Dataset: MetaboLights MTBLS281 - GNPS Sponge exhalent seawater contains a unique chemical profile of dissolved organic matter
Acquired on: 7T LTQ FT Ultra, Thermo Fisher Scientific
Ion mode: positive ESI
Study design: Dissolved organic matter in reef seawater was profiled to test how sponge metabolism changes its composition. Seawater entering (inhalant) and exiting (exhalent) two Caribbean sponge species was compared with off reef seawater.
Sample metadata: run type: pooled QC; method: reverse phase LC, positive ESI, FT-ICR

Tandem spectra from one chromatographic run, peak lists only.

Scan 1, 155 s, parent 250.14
120.081 <45>
136.017 <19>
146.077 <26>
150.040 <17>
164.121 <39>
172.118 <18>
172.846 <17>
174.143 <57>
176.982 <20>
178.156 <20>
179.886 <15>
186.175 <26>
187.005 <16>
188.144 <81>
189.050 <74>
190.102 <70>
191.011 <45>
192.208 <28>
192.897 <14>
203.169 <36>
204.095 <162>
205.178 <32>
206.155 <113>
206.982 <45>
207.965 <41>
214.059 <48>
218.130 <27>
220.056 <37>
221.115 <40>
222.046 <64>
227.140 <23>
231.132 <19>
232.069 <999>
233.012 <126>
235.109 <17>
240.940 <61>

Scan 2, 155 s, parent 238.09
114.004 <20>
126.069 <15>
136.147 <14>
137.986 <22>
145.990 <20>
146.999 <65>
150.003 <15>
152.007 <38>
155.109 <17>
162.073 <30>
162.966 <14>
166.180 <20>
174.079 <19>
176.034 <78>
177.983 <36>
178.962 <131>
179.974 <36>
186.065 <12>
187.096 <64>
192.065 <102>
193.101 <17>
194.201 <53>
196.018 <21>
202.138 <39>
203.058 <17>
208.153 <12>
210.121 <48>
220.099 <999>
221.088 <69>
228.965 <19>

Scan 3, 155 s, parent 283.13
140.041 <19>
151.025 <49>
153.978 <28>
165.171 <17>
166.034 <23>
168.124 <17>
180.042 <30>
181.214 <16>
182.108 <28>
193.223 <20>
194.136 <19>
196.184 <39>
207.100 <24>
208.898 <20>
211.144 <17>
219.084 <36>
220.141 <17>
221.075 <127>
222.160 <41>
223.009 <50>
224.067 <44>
225.047 <21>
236.041 <36>
237.084 <149>
238.120 <58>
239.103 <138>
240.088 <30>
246.156 <18>
247.063 <97>
252.063 <18>
253.067 <17>
254.062 <16>
255.127 <63>
264.139 <160>
265.149 <999>
266.078 <118>

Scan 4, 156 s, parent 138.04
55.992 <18>
69.025 <130>
71.041 <13>
71.984 <53>
80.051 <17>
80.963 <12>
82.064 <90>
87.973 <13>
92.991 <37>
95.044 <26>
95.970 <852>
96.925 <220>
97.956 <160>
109.047 <18>
109.881 <276>
111.105 <280>
119.887 <999>
120.915 <404>
125.928 <47>

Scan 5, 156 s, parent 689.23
278.240 <34>
295.130 <38>
309.234 <42>
328.001 <34>
339.228 <32>
388.993 <34>
411.145 <30>
464.982 <53>
499.109 <42>
503.311 <35>
513.182 <39>
528.353 <34>
561.903 <30>
577.316 <55>
578.573 <38>
592.237 <55>
609.458 <44>
612.160 <37>
627.090 <40>
628.095 <62>
634.285 <70>
635.366 <40>
636.305 <92>
642.233 <60>
643.291 <78>
643.941 <34>
644.647 <33>
645.235 <167>
645.837 <65>
652.153 <56>
653.222 <189>
654.381 <51>
659.198 <49>
670.245 <309>
671.092 <999>
672.309 <97>

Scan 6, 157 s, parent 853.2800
420.172 <357>
422.394 <407>
432.051 <355>
433.404 <267>
434.396 <288>
459.077 <200>
502.311 <301>
511.113 <289>
535.977 <249>
590.397 <311>
612.117 <255>
666.099 <483>
677.232 <206>
682.120 <473>
684.320 <203>
688.591 <209>
705.717 <217>
718.251 <183>
737.095 <445>
748.293 <337>
762.415 <430>
772.490 <204>
773.134 <305>
778.653 <710>
790.342 <555>
792.748 <498>
809.067 <284>
814.784 <669>
816.696 <419>
817.477 <386>
823.068 <280>
825.827 <243>
834.691 <999>
835.471 <949>
837.252 <252>
843.608 <854>

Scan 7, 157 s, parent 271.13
126.056 <26>
128.057 <30>
138.968 <20>
154.049 <33>
156.070 <60>
157.080 <53>
166.068 <21>
168.082 <21>
168.988 <26>
182.067 <30>
184.103 <48>
187.168 <20>
194.082 <34>
197.179 <25>
201.193 <18>
207.083 <46>
209.137 <84>
210.100 <130>
211.088 <137>
212.036 <40>
213.151 <36>
225.111 <253>
226.040 <105>
227.171 <143>
228.077 <32>
229.272 <31>
235.035 <84>
236.070 <23>
239.133 <35>
240.110 <19>
243.026 <92>
249.743 <20>
252.187 <74>
253.090 <999>
254.053 <161>
262.087 <59>

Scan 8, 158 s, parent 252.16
136.137 <23>
138.093 <24>
139.938 <31>
145.979 <20>
150.099 <26>
151.998 <32>
154.107 <20>
160.041 <34>
162.018 <37>
164.059 <53>
165.041 <26>
166.104 <109>
174.028 <33>
176.141 <77>
177.028 <55>
177.991 <45>
180.119 <99>
188.125 <42>
190.119 <50>
191.107 <27>
192.134 <270>
193.085 <82>
194.095 <127>
204.184 <20>
206.137 <181>
207.183 <56>
208.090 <331>
209.211 <60>
210.150 <72>
216.181 <58>
220.134 <57>
221.963 <34>
224.089 <69>
234.134 <999>
235.019 <227>
237.199 <30>

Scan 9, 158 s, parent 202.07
83.906 <56>
85.959 <42>
111.102 <37>
112.132 <55>
114.102 <37>
124.058 <29>
125.942 <52>
127.048 <46>
128.052 <81>
128.968 <40>
129.951 <96>
139.984 <34>
141.041 <26>
141.958 <244>
143.122 <98>
144.041 <55>
152.111 <28>
153.949 <34>
154.948 <81>
155.935 <253>
158.078 <77>
159.957 <59>
165.960 <59>
169.045 <138>
169.914 <93>
171.129 <82>
172.964 <46>
174.126 <148>
178.956 <118>
183.129 <23>
183.999 <999>
185.038 <263>
186.034 <156>
186.932 <902>
187.969 <39>
193.128 <74>

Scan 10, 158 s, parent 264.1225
145.943 <28>
152.111 <21>
160.036 <31>
162.081 <20>
164.119 <26>
166.169 <23>
174.095 <75>
176.031 <43>
178.142 <67>
184.126 <19>
186.076 <27>
188.121 <25>
190.103 <49>
191.221 <44>
192.009 <45>
200.124 <61>
202.040 <59>
203.108 <31>
203.972 <130>
205.121 <58>
206.058 <32>
216.143 <20>
218.041 <287>
219.148 <62>
219.945 <171>
222.105 <70>
228.093 <116>
229.091 <39>
232.085 <19>
232.772 <30>
234.160 <24>
236.036 <95>
245.995 <999>
247.092 <187>
249.021 <41>
254.899 <63>

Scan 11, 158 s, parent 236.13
109.907 <17>
123.944 <18>
133.904 <18>
148.014 <25>
149.033 <14>
150.017 <55>
152.035 <25>
159.938 <22>
161.091 <23>
162.029 <69>
163.168 <52>
163.967 <20>
166.106 <16>
172.033 <36>
173.083 <16>
174.088 <101>
175.989 <170>
177.114 <71>
178.025 <27>
179.013 <34>
180.090 <50>
190.036 <228>
191.095 <66>
192.011 <144>
193.112 <14>
194.152 <85>
199.990 <63>
203.159 <14>
204.137 <72>
206.189 <27>
208.169 <81>
208.948 <17>
218.082 <999>
219.041 <110>
221.180 <34>
227.072 <36>

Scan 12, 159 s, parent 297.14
149.198 <18>
151.158 <14>
154.162 <13>
166.118 <13>
167.097 <13>
180.066 <21>
193.130 <22>
207.129 <15>
208.096 <18>
209.227 <19>
217.115 <19>
220.102 <20>
221.935 <13>
223.114 <32>
226.068 <23>
233.032 <37>
234.042 <18>
235.089 <66>
236.118 <69>
237.059 <63>
238.052 <54>
250.060 <32>
251.072 <148>
252.092 <67>
253.089 <133>
254.035 <24>
260.115 <22>
261.024 <91>
262.026 <36>
266.066 <29>
267.148 <31>
269.056 <42>
278.126 <169>
279.129 <999>
280.069 <146>
287.750 <34>

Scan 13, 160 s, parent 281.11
121.942 <22>
137.940 <23>
150.041 <29>
165.014 <88>
166.128 <23>
183.101 <19>
194.072 <37>
195.086 <27>
204.025 <20>
207.014 <42>
208.170 <22>
209.049 <21>
216.085 <19>
217.078 <34>
219.094 <93>
220.075 <61>
221.003 <90>
222.205 <43>
222.999 <19>
233.228 <25>
234.010 <54>
235.049 <167>
236.122 <83>
237.032 <129>
237.971 <29>
239.022 <32>
245.195 <85>
246.044 <20>
250.060 <28>
251.101 <38>
252.198 <30>
253.152 <64>
262.108 <220>
263.063 <999>
264.073 <151>
271.879 <24>

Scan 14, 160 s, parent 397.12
192.050 <47>
193.052 <23>
210.077 <19>
236.171 <13>
244.936 <12>
253.284 <18>
256.979 <17>
267.192 <14>
277.255 <21>
279.116 <13>
287.245 <17>
290.926 <14>
292.333 <13>
307.079 <21>
309.170 <29>
323.160 <35>
325.214 <36>
335.050 <81>
336.040 <56>
337.069 <55>
338.278 <14>
339.847 <15>
342.865 <15>
351.140 <140>
352.145 <40>
353.171 <185>
354.043 <18>
361.166 <119>
362.255 <32>
367.179 <11>
369.142 <25>
375.650 <17>
378.226 <81>
379.083 <999>
380.080 <156>
387.886 <44>

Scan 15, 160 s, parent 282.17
152.186 <31>
159.035 <18>
164.992 <26>
165.998 <22>
177.986 <42>
180.121 <28>
193.094 <20>
194.056 <24>
195.076 <18>
196.164 <53>
197.102 <18>
198.034 <22>
206.202 <21>
207.026 <19>
208.166 <47>
210.068 <31>
211.055 <16>
218.093 <39>
220.155 <73>
220.957 <22>
222.109 <87>
222.928 <36>
224.254 <41>
236.106 <189>
236.919 <35>
238.076 <105>
239.050 <19>
239.932 <27>
246.135 <130>
247.236 <22>
250.018 <24>
254.206 <61>
263.268 <44>
264.112 <999>
265.026 <163>
272.883 <44>

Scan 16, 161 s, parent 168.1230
60.034 <17>
70.009 <17>
71.902 <14>
83.867 <50>
86.022 <28>
91.060 <17>
93.085 <10>
93.987 <15>
95.069 <14>
95.980 <36>
97.085 <18>
97.945 <98>
98.995 <19>
107.081 <31>
107.959 <44>
109.076 <100>
109.987 <83>
111.085 <37>
111.995 <175>
121.032 <10>
122.045 <111>
123.129 <50>
123.957 <99>
124.977 <78>
125.958 <787>
126.965 <49>
133.136 <44>
136.938 <61>
138.091 <94>
139.029 <66>
139.987 <313>
141.062 <21>
147.083 <12>
148.079 <16>
149.987 <898>
151.010 <999>

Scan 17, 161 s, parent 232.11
84.074 <29>
91.008 <36>
92.954 <25>
109.945 <118>
119.079 <56>
120.985 <30>
124.086 <111>
125.953 <24>
140.101 <36>
146.054 <32>
147.104 <50>
150.036 <117>
152.033 <30>
157.950 <32>
159.940 <38>
168.064 <92>
170.109 <82>
172.117 <54>
173.099 <25>
173.959 <26>
176.099 <41>
178.007 <102>
181.072 <54>
182.051 <23>
184.216 <31>
185.976 <328>
188.030 <127>
190.079 <121>
196.104 <999>
200.064 <90>
203.979 <211>
211.049 <39>
214.037 <772>
215.008 <135>
223.204 <57>
223.809 <22>

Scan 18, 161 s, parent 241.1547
84.006 <37>
108.967 <17>
127.000 <20>
128.147 <74>
144.040 <36>
150.968 <20>
152.005 <21>
152.964 <23>
154.153 <55>
157.094 <21>
167.023 <70>
168.028 <36>
169.075 <19>
177.127 <32>
178.083 <39>
178.965 <42>
180.033 <44>
181.013 <77>
182.195 <73>
185.058 <18>
195.034 <359>
196.131 <259>
197.142 <99>
198.157 <38>
199.043 <38>
205.139 <108>
206.105 <17>
208.987 <34>
210.154 <30>
211.031 <20>
211.981 <18>
213.155 <142>
223.012 <999>
224.091 <168>
226.156 <43>
232.275 <123>

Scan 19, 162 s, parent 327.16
185.056 <12>
195.096 <17>
209.152 <14>
210.151 <18>
217.103 <15>
227.100 <12>
238.085 <26>
239.032 <13>
240.102 <14>
245.130 <21>
247.049 <13>
248.229 <15>
249.175 <18>
253.155 <27>
255.104 <17>
263.141 <28>
265.049 <64>
267.107 <77>
268.157 <14>
278.979 <14>
281.060 <125>
282.115 <43>
283.094 <133>
284.042 <18>
285.125 <15>
290.977 <103>
292.122 <28>
295.257 <21>
296.225 <18>
296.984 <27>
299.092 <40>
308.194 <16>
309.056 <999>
310.089 <176>
317.978 <53>
318.673 <25>

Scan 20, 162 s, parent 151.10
62.909 <25>
88.936 <999>
104.985 <11>
107.003 <106>
108.885 <13>
109.948 <108>
122.927 <29>
132.997 <569>
134.024 <11>

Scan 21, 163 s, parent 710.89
364.172 <37>
366.150 <31>
399.086 <33>
481.083 <35>
484.237 <48>
489.250 <35>
490.177 <53>
494.060 <32>
530.080 <53>
536.239 <40>
581.522 <34>
605.112 <101>
609.913 <31>
621.136 <91>
624.555 <66>
626.190 <70>
631.083 <66>
632.010 <31>
637.480 <49>
647.117 <97>
648.363 <49>
649.260 <68>
650.217 <72>
664.189 <81>
666.142 <329>
667.138 <287>
674.247 <75>
675.086 <180>
676.312 <32>
679.407 <34>
682.305 <67>
689.531 <40>
691.033 <63>
692.139 <999>
693.074 <552>
701.641 <72>

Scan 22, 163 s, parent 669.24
410.091 <45>
410.856 <28>
415.223 <57>
435.798 <34>
520.419 <28>
531.308 <36>
535.157 <29>
539.394 <59>
540.005 <51>
553.224 <61>
561.023 <41>
567.165 <30>
581.392 <31>
589.252 <62>
593.781 <35>
597.143 <38>
600.513 <31>
605.148 <92>
607.181 <115>
607.821 <37>
608.962 <45>
616.187 <56>
620.420 <40>
622.240 <40>
622.979 <78>
624.100 <46>
625.438 <127>
626.311 <62>
633.156 <112>
634.208 <42>
636.899 <27>
641.097 <37>
650.232 <140>
651.094 <999>
652.111 <213>
654.488 <77>

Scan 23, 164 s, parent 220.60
97.055 <25>
110.078 <32>
121.973 <58>
134.094 <26>
135.949 <54>
136.982 <28>
137.997 <37>
146.057 <65>
148.072 <30>
149.045 <50>
149.911 <51>
158.014 <36>
159.967 <119>
161.103 <48>
162.107 <91>
163.007 <78>
174.081 <232>
175.040 <304>
176.059 <413>
177.111 <183>
178.018 <194>
179.158 <66>
180.104 <23>
184.219 <49>
187.983 <39>
189.064 <74>
189.962 <62>
190.988 <79>
192.071 <221>
193.056 <144>
198.834 <25>
202.000 <914>
203.025 <999>
204.158 <123>
210.967 <76>
212.049 <34>

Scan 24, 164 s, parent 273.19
95.116 <16>
113.029 <18>
130.153 <58>
141.067 <29>
143.973 <26>
154.107 <123>
169.116 <17>
170.103 <15>
172.028 <597>
184.193 <41>
185.165 <24>
196.110 <17>
199.238 <25>
201.011 <21>
209.222 <36>
211.057 <89>
212.149 <42>
213.119 <110>
214.069 <402>
215.116 <23>
218.793 <15>
227.251 <120>
228.077 <48>
229.213 <153>
230.209 <70>
231.128 <57>
237.104 <78>
238.211 <25>
241.149 <21>
242.230 <17>
245.224 <111>
246.029 <21>
255.099 <999>
256.041 <154>
263.998 <87>
264.782 <31>

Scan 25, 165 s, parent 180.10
86.042 <14>
93.915 <11>
98.129 <39>
110.074 <51>
112.060 <73>
120.072 <18>
121.087 <31>
122.068 <142>
124.084 <20>
134.010 <88>
135.056 <26>
136.092 <38>
137.007 <117>
137.984 <104>
138.919 <33>
144.999 <17>
152.059 <170>
159.945 <10>
161.984 <999>
163.135 <107>
165.020 <28>
170.947 <47>

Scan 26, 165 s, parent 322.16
178.128 <16>
190.028 <17>
192.105 <29>
204.023 <26>
218.178 <34>
220.188 <20>
221.142 <18>
226.159 <16>
232.189 <34>
233.129 <15>
234.141 <25>
236.115 <20>
240.255 <22>
244.188 <30>
247.057 <19>
248.169 <22>
249.143 <32>
250.159 <20>
258.095 <62>
260.200 <82>
261.055 <50>
262.096 <44>
263.291 <24>
264.177 <35>
276.104 <165>
276.992 <58>
278.062 <211>
280.049 <23>
286.059 <83>
286.918 <52>
290.109 <27>
292.061 <25>
293.928 <66>
304.067 <999>
305.061 <295>
313.012 <41>

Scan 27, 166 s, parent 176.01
66.904 <21>
67.914 <12>
69.922 <39>
75.987 <21>
88.070 <23>
89.042 <40>
98.006 <26>
102.871 <31>
111.979 <74>
115.089 <14>
115.946 <26>
118.992 <17>
121.050 <61>
122.053 <28>
122.869 <49>
129.101 <23>
130.036 <174>
131.117 <18>
132.145 <119>
132.992 <48>
134.087 <98>
135.100 <14>
140.100 <30>
142.084 <21>
143.965 <73>
145.046 <39>
147.990 <265>
148.889 <58>
155.133 <65>
157.006 <40>
158.098 <999>
158.997 <567>
160.198 <12>
166.003 <37>
167.139 <65>
168.166 <45>

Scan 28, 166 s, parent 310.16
124.027 <17>
182.971 <16>
195.905 <18>
206.226 <18>
210.176 <32>
213.110 <21>
220.104 <18>
222.254 <60>
224.187 <25>
229.950 <17>
231.994 <21>
236.112 <42>
238.111 <28>
245.966 <54>
246.961 <19>
248.034 <105>
248.987 <33>
250.076 <78>
251.132 <28>
252.176 <62>
257.121 <21>
262.014 <17>
264.074 <158>
265.169 <50>
266.098 <160>
267.044 <33>
268.271 <34>
274.011 <125>
275.022 <27>
278.095 <29>
280.185 <33>
282.108 <57>
291.303 <45>
292.121 <999>
293.001 <233>
301.265 <25>

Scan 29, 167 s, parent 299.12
180.081 <25>
182.034 <31>
207.066 <22>
209.167 <20>
210.054 <24>
211.117 <33>
218.142 <23>
219.201 <34>
222.179 <29>
225.055 <42>
226.136 <24>
227.065 <45>
234.096 <31>
235.158 <40>
236.059 <44>
237.035 <74>
238.092 <78>
239.108 <113>
240.087 <39>
252.034 <72>
253.069 <175>
254.036 <68>
255.113 <150>
256.070 <34>
257.096 <21>
262.001 <57>
263.073 <100>
264.125 <37>
267.085 <49>
268.193 <49>
269.115 <23>
270.186 <36>
270.974 <42>
280.159 <536>
281.070 <999>
282.139 <194>

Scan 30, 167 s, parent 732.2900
304.072 <27>
346.297 <117>
376.080 <45>
378.120 <295>
395.241 <71>
398.264 <26>
398.969 <45>
401.889 <24>
503.805 <46>
508.080 <49>
514.455 <83>
535.534 <46>
542.545 <58>
550.173 <26>
564.502 <24>
572.171 <84>
608.301 <38>
617.170 <31>
622.265 <26>
631.341 <32>
634.090 <48>
640.346 <27>
642.430 <86>
650.037 <68>
652.291 <66>
659.231 <46>
670.523 <115>
672.019 <30>
688.262 <106>
695.811 <55>
697.052 <31>
701.576 <53>
713.126 <46>
714.122 <999>
715.170 <221>
723.255 <122>

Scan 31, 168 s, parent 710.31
305.315 <40>
330.012 <29>
367.006 <28>
372.872 <40>
380.327 <29>
396.267 <28>
452.419 <69>
462.267 <34>
470.728 <70>
482.060 <41>
492.300 <43>
512.957 <53>
520.128 <31>
524.446 <30>
534.144 <47>
537.313 <28>
550.447 <30>
557.698 <28>
594.475 <43>
606.348 <36>
612.336 <26>
628.970 <28>
630.242 <33>
638.311 <33>
648.136 <117>
649.257 <85>
655.705 <37>
664.497 <39>
666.282 <175>
674.147 <73>
674.757 <35>
691.633 <257>
692.193 <999>
693.020 <152>
694.167 <38>
695.701 <74>

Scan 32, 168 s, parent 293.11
177.864 <32>
190.096 <24>
203.117 <22>
204.113 <43>
205.039 <33>
206.067 <29>
206.966 <22>
214.191 <27>
219.056 <41>
220.058 <25>
221.070 <37>
229.179 <56>
230.052 <48>
231.104 <69>
232.086 <88>
233.013 <128>
234.212 <49>
235.040 <33>
246.142 <44>
246.976 <181>
248.138 <124>
249.095 <237>
250.167 <41>
251.127 <40>
256.932 <78>
258.011 <23>
260.938 <27>
261.847 <24>
263.179 <33>
264.118 <23>
265.093 <56>
274.197 <234>
275.073 <999>
276.081 <247>
284.154 <55>
284.781 <21>

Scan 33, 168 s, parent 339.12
196.245 <14>
207.093 <15>
211.087 <13>
223.176 <26>
225.192 <15>
231.078 <14>
233.007 <11>
235.086 <14>
248.938 <22>
251.081 <21>
253.145 <24>
255.117 <13>
263.860 <12>
265.067 <24>
267.202 <15>
275.144 <35>
277.083 <102>
278.124 <67>
279.037 <52>
280.273 <27>
285.029 <15>
291.095 <11>
293.063 <206>
294.129 <47>
295.118 <121>
296.202 <15>
297.274 <17>
303.060 <130>
304.117 <33>
307.053 <24>
309.203 <27>
311.127 <41>
320.242 <52>
321.037 <999>
322.076 <167>
330.131 <11>

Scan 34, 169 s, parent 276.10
144.072 <27>
162.145 <33>
172.204 <39>
173.845 <28>
175.067 <31>
186.048 <63>
189.971 <27>
191.932 <33>
193.046 <26>
196.104 <48>
198.080 <30>
199.010 <26>
202.016 <40>
204.038 <57>
212.102 <45>
214.158 <97>
215.178 <44>
216.125 <91>
217.071 <56>
218.128 <47>
230.160 <269>
231.006 <68>
232.042 <257>
233.247 <66>
234.052 <55>
240.102 <98>
241.212 <26>
244.105 <60>
245.121 <38>
247.192 <66>
248.056 <104>
257.094 <127>
258.118 <999>
259.089 <209>
261.146 <47>
267.240 <39>

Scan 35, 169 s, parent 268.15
138.086 <14>
139.967 <14>
150.015 <20>
151.994 <20>
156.141 <14>
162.193 <16>
164.181 <19>
166.050 <14>
168.076 <17>
178.070 <28>
179.042 <13>
180.145 <42>
182.096 <46>
184.209 <25>
190.140 <16>
194.163 <125>
195.953 <16>
204.132 <46>
205.252 <14>
206.142 <79>
207.044 <26>
208.137 <209>
209.050 <70>
210.124 <19>
212.148 <17>
222.111 <171>
223.055 <49>
224.086 <114>
226.113 <28>
232.034 <148>
232.931 <20>
238.078 <19>
240.081 <102>
250.094 <999>
251.043 <165>
258.928 <27>

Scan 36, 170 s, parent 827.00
320.369 <78>
347.133 <134>
348.909 <97>
357.165 <97>
367.058 <86>
412.308 <125>
462.480 <93>
544.928 <118>
557.875 <154>
580.201 <158>
595.159 <117>
600.000 <84>
607.145 <111>
626.819 <99>
631.239 <160>
648.022 <114>
679.121 <77>
687.900 <124>
726.404 <77>
728.233 <94>
741.404 <95>
742.066 <285>
745.549 <103>
747.244 <76>
750.583 <89>
753.069 <129>
765.212 <87>
782.348 <239>
783.209 <211>
790.570 <164>
791.368 <199>
796.288 <172>
798.086 <122>
807.720 <369>
808.288 <810>
809.006 <999>

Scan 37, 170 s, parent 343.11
198.070 <30>
215.108 <16>
235.225 <17>
239.205 <20>
240.204 <15>
243.158 <24>
253.251 <25>
254.100 <33>
255.108 <16>
256.195 <16>
257.183 <20>
263.274 <16>
279.028 <37>
280.035 <30>
281.053 <49>
282.152 <35>
283.036 <41>
284.185 <18>
284.973 <20>
288.990 <21>
296.122 <24>
297.055 <132>
298.065 <41>
299.095 <117>
300.065 <26>
301.044 <20>
306.247 <23>
307.062 <116>
307.911 <23>
311.135 <16>
314.067 <19>
315.132 <56>
324.257 <172>
325.070 <999>
326.077 <226>
333.680 <43>

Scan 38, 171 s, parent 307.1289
176.079 <34>
177.010 <33>
178.072 <71>
196.130 <38>
203.064 <38>
203.981 <39>
216.147 <32>
217.055 <41>
218.055 <38>
228.195 <28>
231.109 <31>
232.038 <45>
234.168 <34>
235.147 <36>
243.264 <28>
244.192 <56>
245.083 <78>
246.173 <72>
247.061 <99>
248.227 <81>
260.188 <72>
261.061 <175>
262.195 <112>
263.137 <182>
264.154 <58>
270.183 <41>
271.085 <103>
272.087 <40>
277.095 <49>
278.051 <61>
279.086 <49>
288.128 <369>
289.030 <999>
290.076 <306>
298.134 <33>
307.133 <716>

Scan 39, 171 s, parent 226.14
83.867 <13>
99.900 <17>
108.984 <33>
126.046 <21>
135.917 <20>
138.089 <23>
140.057 <22>
149.057 <15>
149.923 <19>
151.034 <22>
152.125 <28>
154.191 <27>
156.024 <13>
162.010 <24>
163.955 <48>
165.016 <13>
166.039 <67>
167.071 <26>
168.004 <28>
169.092 <23>
178.133 <14>
179.008 <23>
179.979 <194>
181.113 <24>
182.094 <51>
184.108 <36>
185.039 <18>
190.090 <54>
191.103 <16>
193.983 <14>
196.116 <14>
197.226 <15>
198.108 <95>
208.068 <999>
209.148 <69>
211.159 <13>

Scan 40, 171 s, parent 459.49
225.952 <20>
231.232 <21>
308.296 <20>
313.313 <20>
326.957 <19>
350.202 <19>
361.148 <25>
371.150 <30>
378.154 <22>
379.266 <68>
380.221 <17>
381.108 <18>
386.931 <17>
395.058 <49>
396.223 <18>
396.849 <48>
397.401 <26>
398.172 <34>
400.183 <28>
405.070 <18>
405.990 <31>
413.043 <78>
414.183 <73>
415.122 <202>
416.142 <152>
423.127 <107>
424.049 <119>
425.173 <22>
427.397 <32>
428.288 <28>
432.058 <25>
437.837 <20>
441.133 <999>
442.134 <672>
443.245 <39>
450.280 <76>
